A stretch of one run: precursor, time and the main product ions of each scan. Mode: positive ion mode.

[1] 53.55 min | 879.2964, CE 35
519.1979 -- 100; 861.2895 -- 76; 271.1805 -- 60; 860.4854 -- 13; 613.2608 -- 8; 433.1018 -- 6; 631.3255 -- 6; 301.0623 -- 3; 812.7060 -- 3; 843.4180 -- 3

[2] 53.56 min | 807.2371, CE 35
519.1444 -- 100; 271.0883 -- 68; 433.1737 -- 8; 559.2134 -- 6; 520.1945 -- 3; 475.1991 -- 3; 721.1472 -- 3; 501.2400 -- 2

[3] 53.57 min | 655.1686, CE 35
369.1180 -- 100; 287.0957 -- 97; 207.0871 -- 78; 637.2188 -- 20; 329.1708 -- 16; 522.1579 -- 15; 479.3291 -- 12; 636.2953 -- 10; 272.1389 -- 9; 273.1215 -- 7; 395.2655 -- 6; 271.1843 -- 6; 351.1838 -- 6; 449.1523 -- 5; 521.1688 -- 5; 619.2999 -- 4; 623.3448 -- 4; 431.1339 -- 3

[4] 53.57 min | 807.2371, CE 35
520.2003 -- 100; 271.0865 -- 76; 519.1940 -- 57; 272.1125 -- 49; 521.1486 -- 34; 273.1675 -- 10; 434.1225 -- 9; 560.2325 -- 7; 433.0854 -- 5; 790.2424 -- 5; 559.2637 -- 4; 561.3522 -- 4; 722.2308 -- 3; 475.1592 -- 2; 791.3277 -- 2; 435.2104 -- 2; 502.2946 -- 2

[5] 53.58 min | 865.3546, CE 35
271.1471 -- 100; 433.1239 -- 63; 519.2865 -- 47; 703.4187 -- 43; 847.0588 -- 28; 491.1578 -- 22; 689.2781 -- 12; 397.3129 -- 10; 617.4112 -- 9; 639.0515 -- 8; 789.2916 -- 8; 729.3201 -- 7; 770.7242 -- 7; 317.2611 -- 6; 416.3710 -- 6; 667.4609 -- 6; 267.1951 -- 5; 856.7836 -- 5

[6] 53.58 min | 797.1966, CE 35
519.1721 -- 100; 271.1631 -- 64; 651.2299 -- 8; 433.1268 -- 6; 549.2309 -- 5; 711.1197 -- 3; 779.3890 -- 3; 475.2792 -- 3; 403.3130 -- 2

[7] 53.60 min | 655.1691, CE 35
369.1561 -- 100; 287.1093 -- 94; 207.0735 -- 92; 329.2056 -- 20; 637.3309 -- 20; 479.2819 -- 15; 636.2748 -- 12; 271.0711 -- 9; 522.2363 -- 9; 273.1223 -- 9; 272.1702 -- 9; 449.2253 -- 6; 395.2474 -- 5; 521.4255 -- 4; 520.1635 -- 4; 351.1893 -- 3; 568.1967 -- 3; 610.3978 -- 3

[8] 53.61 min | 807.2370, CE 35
520.1667 -- 100; 271.1134 -- 73; 519.2117 -- 55; 272.1249 -- 52; 521.1255 -- 39; 273.0994 -- 11; 434.1431 -- 8; 560.3271 -- 7; 433.1424 -- 7; 559.4708 -- 6; 561.2717 -- 5; 790.1871 -- 5; 791.3649 -- 4; 435.1790 -- 3; 476.2656 -- 2; 475.1443 -- 2; 722.1353 -- 2; 502.1940 -- 2

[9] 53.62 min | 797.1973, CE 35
519.1572 -- 100; 271.1563 -- 75; 651.1818 -- 7; 433.1206 -- 7; 549.2261 -- 6; 475.2284 -- 5; 403.2405 -- 4; 711.2682 -- 3; 779.2964 -- 2; 313.2135 -- 2

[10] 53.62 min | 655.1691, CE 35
369.0756 -- 100; 207.1018 -- 99; 287.1935 -- 98; 637.2160 -- 50; 479.3478 -- 43; 370.2018 -- 39; 329.2412 -- 30; 288.0708 -- 28; 638.3035 -- 21; 208.1210 -- 20; 449.2189 -- 7; 395.0422 -- 7; 480.3792 -- 6; 271.1359 -- 6; 522.4887 -- 5; 491.4658 -- 5; 523.2905 -- 5; 611.0915 -- 5

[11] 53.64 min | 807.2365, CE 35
521.1414 -- 100; 271.0659 -- 83; 520.1458 -- 77; 272.0951 -- 55; 519.1504 -- 51; 273.1700 -- 32; 433.1176 -- 8; 561.3295 -- 8; 435.2477 -- 7; 434.1859 -- 6; 560.2502 -- 5; 723.2649 -- 4; 791.3821 -- 3; 477.2268 -- 3; 559.3029 -- 3; 476.3299 -- 3; 475.4290 -- 2; 503.3041 -- 2

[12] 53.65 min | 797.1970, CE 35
519.2080 -- 100; 271.0711 -- 65; 651.2049 -- 7; 433.1860 -- 6; 549.1756 -- 5; 711.1902 -- 4; 475.2760 -- 2

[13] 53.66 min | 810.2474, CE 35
521.1922 -- 100; 271.0883 -- 70; 520.1669 -- 64; 272.0627 -- 56; 519.2081 -- 36; 273.0819 -- 34; 522.1281 -- 29; 435.1722 -- 7; 561.3257 -- 6; 433.1623 -- 6; 434.1045 -- 6; 274.1777 -- 3; 792.3013 -- 3; 560.5295 -- 3; 791.1475 -- 3; 723.2840 -- 3

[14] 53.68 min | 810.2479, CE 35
521.1309 -- 100; 271.0747 -- 67; 520.1678 -- 59; 272.0954 -- 46; 519.2986 -- 42; 273.0506 -- 32; 522.2148 -- 20; 561.2580 -- 9; 434.1461 -- 7; 435.2106 -- 7; 433.1181 -- 5; 274.0110 -- 4; 791.3134 -- 3; 560.2183 -- 3; 723.2661 -- 3; 477.2444 -- 3; 792.3805 -- 2; 503.1999 -- 2

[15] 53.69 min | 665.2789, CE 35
633.3503 -- 100; 615.3066 -- 28; 525.2340 -- 27; 632.4730 -- 15; 647.2809 -- 10; 614.5173 -- 5; 493.4220 -- 4; 589.2962 -- 3; 524.4431 -- 3; 367.1672 -- 3; 646.4161 -- 3; 289.1722 -- 3; 301.1663 -- 3; 449.2967 -- 2

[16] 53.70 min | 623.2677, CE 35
605.2799 -- 100; 331.1693 -- 10; 579.3362 -- 5; 587.2807 -- 4

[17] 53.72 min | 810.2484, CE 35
521.1293 -- 100; 271.1321 -- 66; 520.1684 -- 64; 272.1478 -- 46; 519.2058 -- 36; 273.1099 -- 24; 522.1931 -- 11; 561.3161 -- 9; 434.1720 -- 7; 435.1310 -- 6; 791.2338 -- 6; 433.1268 -- 5; 560.3097 -- 4; 723.2787 -- 4; 559.3114 -- 3; 476.2141 -- 2; 477.2978 -- 2

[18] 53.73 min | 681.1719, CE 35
301.1356 -- 100; 549.1721 -- 56; 286.1519 -- 10; 663.3650 -- 8; 649.2708 -- 7; 595.1535 -- 6; 463.0937 -- 5; 662.2716 -- 4; 648.2888 -- 4; 258.1786 -- 4; 505.1534 -- 3; 631.3395 -- 2

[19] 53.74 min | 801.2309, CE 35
301.0716 -- 100; 783.2722 -- 12; 286.0862 -- 6; 258.1586 -- 4; 765.3184 -- 3

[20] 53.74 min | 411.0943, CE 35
163.0204 -- 100; 393.1815 -- 40; 392.3693 -- 13; 307.2024 -- 10; 285.1176 -- 6; 180.9498 -- 6; 365.8693 -- 6; 157.1479 -- 5; 351.3164 -- 4; 367.4227 -- 3; 388.6565 -- 3; 145.0201 -- 3; 311.3632 -- 3; 329.6531 -- 3; 215.1380 -- 3; 325.2269 -- 3; 235.1862 -- 3; 182.9985 -- 3

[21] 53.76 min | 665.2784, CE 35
633.3144 -- 100; 525.1556 -- 29; 615.3406 -- 27; 632.5021 -- 22; 647.3422 -- 10; 493.2486 -- 6; 614.6837 -- 6; 646.4089 -- 3; 589.4141 -- 3; 367.3436 -- 3; 449.2978 -- 3; 301.2462 -- 3; 289.2059 -- 2

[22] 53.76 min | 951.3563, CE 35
932.9675 -- 100; 519.2094 -- 96; 933.5808 -- 60; 270.9745 -- 31; 907.0831 -- 20; 749.6787 -- 14; 876.2493 -- 11; 652.5019 -- 11; 856.5666 -- 11; 723.2463 -- 10; 741.6050 -- 9; 936.6597 -- 8; 771.8770 -- 8; 821.2376 -- 8; 508.2495 -- 8; 847.6575 -- 6

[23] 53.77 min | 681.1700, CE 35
301.1218 -- 100; 549.2556 -- 49; 286.1334 -- 9; 663.3452 -- 8; 649.3461 -- 7; 595.1961 -- 7; 662.2886 -- 5; 463.1531 -- 5; 631.3966 -- 4; 258.0692 -- 3; 548.6100 -- 3; 505.1821 -- 3; 648.2829 -- 3; 645.4393 -- 2; 433.0460 -- 2

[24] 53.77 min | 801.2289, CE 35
301.1075 -- 100; 783.1517 -- 12; 286.0658 -- 10

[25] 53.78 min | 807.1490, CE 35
519.1614 -- 100; 271.1209 -- 78; 433.1447 -- 9; 559.3564 -- 7; 475.1916 -- 3; 501.2699 -- 3; 721.2466 -- 3; 789.2728 -- 2

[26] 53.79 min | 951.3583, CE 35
933.2327 -- 100; 519.2036 -- 41; 271.0808 -- 15; 561.3135 -- 6; 523.4758 -- 6; 349.2952 -- 5; 685.2447 -- 4; 743.5157 -- 3; 821.5143 -- 3; 301.0319 -- 3; 646.4504 -- 3; 728.4617 -- 3; 907.6724 -- 3; 433.0483 -- 3; 709.5804 -- 2; 915.2704 -- 2; 703.7076 -- 2; 575.4752 -- 2

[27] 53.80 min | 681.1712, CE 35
301.2049 -- 100; 549.2358 -- 53; 286.0703 -- 12; 663.3566 -- 9; 595.1177 -- 8; 649.4113 -- 7; 662.3274 -- 5; 463.0848 -- 4; 631.3762 -- 4; 505.1497 -- 3; 645.2899 -- 3; 433.2155 -- 3; 258.1069 -- 2; 648.1862 -- 2

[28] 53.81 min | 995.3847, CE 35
519.2468 -- 100; 747.4413 -- 14; 349.1038 -- 8; 909.0895 -- 6; 939.0240 -- 5; 977.2805 -- 5; 937.1484 -- 3; 951.5428 -- 2

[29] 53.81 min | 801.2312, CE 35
301.1460 -- 100; 286.0688 -- 7; 783.3539 -- 7

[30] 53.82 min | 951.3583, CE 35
933.2507 -- 100; 519.2142 -- 50; 934.3582 -- 40; 520.3091 -- 10; 271.0529 -- 7; 685.1950 -- 7; 915.3255 -- 4; 595.4443 -- 3; 703.4534 -- 3; 699.3619 -- 3; 908.3300 -- 3; 663.0251 -- 3; 923.8727 -- 2; 789.5300 -- 2; 609.9800 -- 2

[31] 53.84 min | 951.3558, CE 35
933.3093 -- 100; 519.2796 -- 40; 271.1421 -- 13; 915.6683 -- 7; 907.2175 -- 7; 891.3116 -- 5; 609.4288 -- 4; 433.1822 -- 4; 309.3116 -- 4; 889.4947 -- 3; 615.5588 -- 3; 801.2886 -- 2; 852.1260 -- 2; 702.2824 -- 2

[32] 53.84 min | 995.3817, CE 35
519.1860 -- 100; 747.4449 -- 15; 977.2776 -- 6; 433.1726 -- 4; 729.3683 -- 3; 313.1980 -- 2

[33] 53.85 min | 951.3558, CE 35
519.1912 -- 100; 933.2696 -- 95; 934.1791 -- 50; 271.0825 -- 12; 520.1334 -- 11; 823.2733 -- 9; 908.4359 -- 8; 934.8162 -- 7; 649.2243 -- 6; 703.5000 -- 6; 627.5218 -- 5; 907.3841 -- 5; 668.4932 -- 5; 915.5121 -- 5; 916.4116 -- 5; 272.1011 -- 4; 644.8763 -- 4; 433.1647 -- 4

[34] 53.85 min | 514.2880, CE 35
496.3849 -- 100; 414.8129 -- 33; 333.2637 -- 29; 454.7449 -- 28; 490.7774 -- 28; 456.2128 -- 28; 467.2009 -- 25; 302.1144 -- 20; 410.1706 -- 20; 477.3130 -- 20; 357.3866 -- 20; 434.2798 -- 20; 350.4285 -- 19; 495.4243 -- 13

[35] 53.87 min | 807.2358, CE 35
519.1619 -- 100; 271.1338 -- 80; 433.1415 -- 9; 559.2134 -- 6; 475.2424 -- 4; 501.2569 -- 3; 721.1785 -- 3; 789.3275 -- 2

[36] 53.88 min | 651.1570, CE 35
271.1232 -- 100; 519.1624 -- 65; 565.2135 -- 6; 433.1768 -- 5; 475.2252 -- 3; 403.2859 -- 2

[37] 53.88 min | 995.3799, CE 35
519.1505 -- 100; 747.4103 -- 20; 729.5195 -- 8; 977.5854 -- 7; 711.6531 -- 4; 561.0576 -- 4; 433.1141 -- 4; 519.8447 -- 4; 771.5370 -- 3; 349.2825 -- 3; 890.1847 -- 3; 755.0911 -- 3; 629.5458 -- 2; 313.2232 -- 2; 675.7145 -- 2; 843.2489 -- 2

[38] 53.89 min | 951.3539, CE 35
933.2477 -- 100; 519.2573 -- 63; 934.3791 -- 40; 520.0679 -- 13; 270.9333 -- 9; 911.7757 -- 6; 598.3624 -- 4; 685.2664 -- 4; 943.3116 -- 3; 543.5988 -- 3; 889.8976 -- 3; 667.3678 -- 3; 379.4421 -- 2; 531.2582 -- 2; 776.7241 -- 2; 916.6649 -- 2; 571.5421 -- 2; 937.5146 -- 2

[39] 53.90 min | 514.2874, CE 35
476.2293 -- 100; 495.7852 -- 81; 496.4812 -- 51; 393.9786 -- 32; 383.9648 -- 27; 259.1909 -- 25; 487.1125 -- 23; 392.7290 -- 20; 331.1802 -- 20; 228.2209 -- 20; 373.3682 -- 16; 469.4065 -- 14; 471.2856 -- 12

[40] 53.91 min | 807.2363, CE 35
519.1224 -- 100; 271.1031 -- 79; 433.2054 -- 10; 559.3131 -- 6; 475.1738 -- 3; 501.2537 -- 3; 789.3249 -- 3; 721.1625 -- 2

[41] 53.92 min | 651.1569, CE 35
271.1217 -- 100; 519.1284 -- 65; 565.1842 -- 6; 433.1465 -- 5; 475.2707 -- 3; 403.2827 -- 2

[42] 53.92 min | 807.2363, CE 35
519.1713 -- 100; 271.1106 -- 66; 433.1097 -- 8; 559.2264 -- 7; 475.2543 -- 3; 721.1600 -- 2; 789.1932 -- 2; 501.2745 -- 2

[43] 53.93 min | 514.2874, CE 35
454.7020 -- 100; 474.5453 -- 80; 435.8767 -- 64; 234.8809 -- 56; 380.2467 -- 52; 478.4244 -- 52; 496.0820 -- 46; 351.3306 -- 44; 406.8596 -- 40; 486.1968 -- 36; 298.9549 -- 28

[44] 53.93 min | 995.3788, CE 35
519.1241 -- 100; 520.2053 -- 29; 747.4907 -- 12; 748.4755 -- 4; 432.9945 -- 4; 978.4106 -- 3; 671.2725 -- 3; 367.1146 -- 2

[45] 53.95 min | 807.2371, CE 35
519.1589 -- 100; 271.1125 -- 82; 433.1042 -- 8; 559.2929 -- 8; 475.1827 -- 3; 721.2719 -- 3; 501.2627 -- 3; 789.1437 -- 2

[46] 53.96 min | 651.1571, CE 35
271.0690 -- 100; 519.1751 -- 63; 565.1178 -- 6; 433.0994 -- 5; 475.1778 -- 4

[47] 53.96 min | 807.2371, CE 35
519.1818 -- 100; 271.1035 -- 70; 433.1160 -- 8; 559.2846 -- 7; 520.1713 -- 3; 475.2540 -- 3; 789.2184 -- 3; 721.3145 -- 3; 501.2418 -- 2

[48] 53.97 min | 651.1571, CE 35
271.0829 -- 100; 272.0973 -- 90; 520.1518 -- 77; 521.2045 -- 50; 635.2717 -- 40; 273.1413 -- 25; 519.1412 -- 21; 609.3619 -- 14; 634.2394 -- 12; 451.2281 -- 10; 566.1174 -- 9; 617.3173 -- 6; 434.2046 -- 6; 476.2635 -- 5; 608.5167 -- 5; 567.3355 -- 5; 495.1467 -- 5; 477.2848 -- 4

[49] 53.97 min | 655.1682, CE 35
636.3050 -- 100; 637.3553 -- 68; 207.1110 -- 57; 610.2576 -- 50; 369.1403 -- 36; 287.1178 -- 30; 272.1384 -- 20; 522.0950 -- 18; 273.1126 -- 16; 271.2043 -- 12; 574.2346 -- 11; 452.2609 -- 9; 495.4781 -- 8; 520.9271 -- 8; 611.4272 -- 8; 496.3223 -- 7; 618.4092 -- 7; 274.2623 -- 6

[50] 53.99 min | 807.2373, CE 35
519.1462 -- 100; 271.1063 -- 72; 559.2925 -- 8; 433.1880 -- 7; 789.2578 -- 3; 520.1321 -- 3; 475.2223 -- 2; 721.3237 -- 2

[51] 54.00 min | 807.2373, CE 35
520.1749 -- 100; 271.0813 -- 70; 519.1521 -- 51; 272.1140 -- 46; 521.1582 -- 30; 273.1803 -- 10; 560.3536 -- 9; 434.1519 -- 7; 433.1736 -- 5; 559.4361 -- 4; 561.3655 -- 4; 791.3819 -- 3; 790.3638 -- 3

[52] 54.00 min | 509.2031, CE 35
343.1913 -- 100; 475.3493 -- 67; 465.2208 -- 54; 491.3857 -- 45; 345.2305 -- 29; 499.6752 -- 24; 434.9598 -- 19; 473.1729 -- 17; 301.1100 -- 14; 423.9500 -- 14; 421.3594 -- 12; 387.4037 -- 12; 331.0406 -- 10; 147.0044 -- 10; 462.1520 -- 10; 319.1080 -- 9; 245.0850 -- 7; 374.9337 -- 5

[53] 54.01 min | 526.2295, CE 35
380.0927 -- 100; 508.2132 -- 65; 482.4739 -- 51; 309.0764 -- 39; 362.0748 -- 19; 246.0522 -- 13; 486.8746 -- 11; 447.3737 -- 11; 510.7487 -- 10; 419.3237 -- 10; 345.1409 -- 9; 512.1567 -- 8; 421.2762 -- 8; 498.0115 -- 8; 394.3890 -- 7; 481.4348 -- 7; 346.1387 -- 7; 271.0931 -- 6

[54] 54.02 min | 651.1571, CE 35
272.0648 -- 100; 271.0775 -- 100; 520.1754 -- 83; 521.1486 -- 54; 635.2776 -- 50; 273.0423 -- 30; 519.0867 -- 24; 609.3480 -- 18; 566.0867 -- 10; 634.3566 -- 10; 617.3781 -- 7; 573.3249 -- 7; 567.1888 -- 6; 451.3560 -- 6; 477.2519 -- 5; 434.1923 -- 5; 476.2297 -- 4; 495.1117 -- 4

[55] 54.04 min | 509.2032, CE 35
343.1985 -- 100; 491.4041 -- 67; 475.2602 -- 66; 477.3103 -- 57; 465.0031 -- 54; 447.3395 -- 28; 465.6577 -- 20; 378.3869 -- 19; 463.3268 -- 18; 351.2631 -- 17; 426.2906 -- 15; 492.2728 -- 14; 429.5220 -- 13; 490.1519 -- 13; 368.3842 -- 13; 345.4101 -- 12; 347.1295 -- 12; 275.1497 -- 11

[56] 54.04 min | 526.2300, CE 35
380.0889 -- 100; 361.9970 -- 37; 481.2324 -- 14; 309.1808 -- 10; 476.4632 -- 9; 272.2507 -- 7; 464.9433 -- 6; 512.4647 -- 6; 526.2221 -- 5; 489.1562 -- 5; 482.5800 -- 5; 421.3112 -- 5; 508.1563 -- 5; 408.9482 -- 5; 435.3215 -- 5; 519.2310 -- 4; 406.8438 -- 4; 452.0881 -- 4

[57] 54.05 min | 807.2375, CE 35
520.1548 -- 100; 271.0583 -- 96; 519.1683 -- 64; 272.0701 -- 64; 521.2023 -- 35; 560.2507 -- 15; 273.1181 -- 12; 561.2642 -- 9; 559.2924 -- 8; 434.1385 -- 7; 433.2570 -- 6; 790.1956 -- 4; 791.1916 -- 4; 314.1505 -- 3; 476.2969 -- 3; 502.2268 -- 3; 542.4473 -- 2; 764.4023 -- 2

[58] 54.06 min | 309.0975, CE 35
146.9978 -- 100; 164.9653 -- 51; 291.0780 -- 39; 137.0589 -- 19; 108.9758 -- 6; 273.1749 -- 5; 245.2108 -- 4; 217.1632 -- 3; 182.9061 -- 3; 263.1796 -- 3

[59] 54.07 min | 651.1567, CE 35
271.1000 -- 100; 519.1956 -- 67; 520.2054 -- 14; 272.1176 -- 12; 565.1087 -- 7; 433.1031 -- 4; 475.2641 -- 4; 403.2380 -- 2

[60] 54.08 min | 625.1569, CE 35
287.0771 -- 100; 339.1583 -- 77; 329.1439 -- 32; 607.2640 -- 31; 177.0800 -- 27; 395.1766 -- 7; 606.1807 -- 7; 321.2151 -- 4; 353.1918 -- 3; 365.2329 -- 3; 431.1746 -- 3; 261.2111 -- 3; 580.9232 -- 3; 589.3114 -- 2; 581.6258 -- 2; 592.1556 -- 2

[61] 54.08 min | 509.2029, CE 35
491.1910 -- 100; 465.3522 -- 93; 343.1407 -- 87; 475.1335 -- 65; 473.2374 -- 41; 345.2341 -- 21; 479.3675 -- 18; 241.2993 -- 18; 452.9780 -- 17; 346.8734 -- 17; 481.5284 -- 16; 361.1182 -- 14; 447.4739 -- 14; 365.1804 -- 13; 355.3030 -- 12; 445.0323 -- 12; 499.9120 -- 10; 369.0999 -- 9

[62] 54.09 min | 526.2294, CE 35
380.0640 -- 100; 362.0880 -- 29; 508.3510 -- 20; 271.1744 -- 18; 494.4582 -- 13; 482.3326 -- 12; 309.2505 -- 12; 451.2472 -- 5; 491.6832 -- 5; 200.1122 -- 5; 417.4848 -- 5; 477.3204 -- 4; 483.1594 -- 4; 260.1894 -- 4; 360.1628 -- 4; 324.2621 -- 4; 243.0826 -- 4; 229.0792 -- 4

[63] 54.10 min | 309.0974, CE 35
146.9009 -- 100; 165.0368 -- 37; 291.0477 -- 30; 137.0336 -- 14; 108.9161 -- 5; 273.1887 -- 4; 263.1248 -- 3; 245.2062 -- 3

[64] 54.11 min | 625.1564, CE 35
287.1277 -- 100; 339.0723 -- 81; 329.1501 -- 32; 177.0504 -- 25; 607.1883 -- 25; 606.4993 -- 10; 395.2780 -- 9; 413.1465 -- 3; 487.2002 -- 3; 589.3248 -- 3; 581.4394 -- 2; 353.2285 -- 2; 303.1919 -- 2; 431.2349 -- 2

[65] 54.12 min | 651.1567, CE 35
271.1065 -- 100; 519.1613 -- 65; 520.1476 -- 15; 272.1167 -- 12; 565.1250 -- 7; 433.1264 -- 5; 475.1585 -- 3; 403.2508 -- 2; 633.2426 -- 2

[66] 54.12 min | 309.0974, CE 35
146.9278 -- 100; 164.9625 -- 38; 291.0756 -- 27; 137.0262 -- 14; 108.8898 -- 6; 273.2005 -- 4; 217.1156 -- 2

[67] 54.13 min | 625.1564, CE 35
287.1829 -- 100; 339.2101 -- 83; 288.1571 -- 68; 340.1112 -- 52; 329.1034 -- 43; 608.2491 -- 36; 330.2792 -- 34; 607.2853 -- 25; 177.0095 -- 24; 396.3174 -- 19; 572.1158 -- 16; 178.0187 -- 16; 563.9929 -- 11; 431.2623 -- 10; 413.0856 -- 9; 395.3519 -- 6; 354.2813 -- 5; 506.2155 -- 5

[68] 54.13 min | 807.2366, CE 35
271.0656 -- 100; 520.1306 -- 85; 272.1661 -- 52; 521.2253 -- 50; 519.1671 -- 43; 273.0826 -- 22; 561.3237 -- 15; 560.3102 -- 12; 559.1929 -- 10; 790.2460 -- 5; 791.2930 -- 4; 433.0789 -- 4; 435.2144 -- 3; 541.1585 -- 2; 765.4525 -- 2; 731.9546 -- 2; 369.2990 -- 2; 368.1726 -- 2

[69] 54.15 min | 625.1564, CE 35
287.0774 -- 100; 339.0430 -- 94; 329.1241 -- 32; 177.0914 -- 29; 607.3246 -- 18; 395.2518 -- 12; 606.3896 -- 7; 589.1543 -- 4; 413.2184 -- 4; 487.2798 -- 3; 321.1374 -- 3; 431.1656 -- 3; 504.9885 -- 3; 571.2434 -- 2

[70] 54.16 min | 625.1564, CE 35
287.2029 -- 100; 339.0953 -- 93; 288.1650 -- 89; 608.2763 -- 83; 330.2601 -- 71; 329.1711 -- 64; 340.1835 -- 60; 607.3660 -- 34; 396.1874 -- 24; 177.0601 -- 22; 177.9641 -- 19; 395.2664 -- 17; 578.5712 -- 12; 590.0359 -- 12; 532.3946 -- 11; 581.6398 -- 10; 413.2056 -- 8; 572.4608 -- 8

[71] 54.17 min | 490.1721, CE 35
471.5399 -- 100; 462.4243 -- 29; 472.3672 -- 25; 317.2504 -- 18; 445.4604 -- 17; 358.1310 -- 17; 450.7686 -- 14; 457.2005 -- 14; 369.3869 -- 13; 397.2898 -- 13; 465.1588 -- 12; 473.3731 -- 12; 326.0464 -- 10; 370.3629 -- 10; 327.3345 -- 9; 302.3663 -- 9; 435.4635 -- 9; 354.9879 -- 8

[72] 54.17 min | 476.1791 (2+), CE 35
457.3249 -- 100; 271.1576 -- 93; 272.1752 -- 60; 439.4085 -- 50; 458.3242 -- 44; 408.9707 -- 38; 448.2973 -- 32; 462.8366 -- 31; 362.4465 -- 29; 351.0332 -- 24; 459.4749 -- 23; 432.9431 -- 21; 353.1493 -- 18; 256.2879 -- 17; 344.0141 -- 16; 282.8336 -- 16; 420.5587 -- 16; 404.4728 -- 15

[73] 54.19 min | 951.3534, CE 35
933.2820 -- 100; 519.1465 -- 40; 649.5984 -- 4; 918.5104 -- 4; 919.6323 -- 4; 838.9240 -- 3; 769.2970 -- 3; 915.0841 -- 3; 361.2294 -- 3; 714.3660 -- 3; 763.0552 -- 3; 640.3162 -- 2; 549.3360 -- 2; 271.2396 -- 2

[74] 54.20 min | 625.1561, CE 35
608.2001 -- 100; 287.1707 -- 67; 329.1655 -- 54; 288.0125 -- 47; 330.1149 -- 47; 177.0020 -- 44; 396.1811 -- 38; 338.9906 -- 36; 395.2640 -- 30; 339.9635 -- 25; 589.9954 -- 21; 488.2307 -- 20; 581.3529 -- 16; 178.0041 -- 14; 487.3363 -- 10; 432.4444 -- 8; 322.0916 -- 8; 582.2294 -- 8

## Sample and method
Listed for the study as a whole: Petroselinum crispum, blank sample
Instrument: LTQ-FT (Thermo Fisher Scientific)
Sample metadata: organism: Petroselinum crispum; treatment: cultivation shelf grown, 15N labeled; cultivar: Paramount
Project: LC-MS analysis of parsley
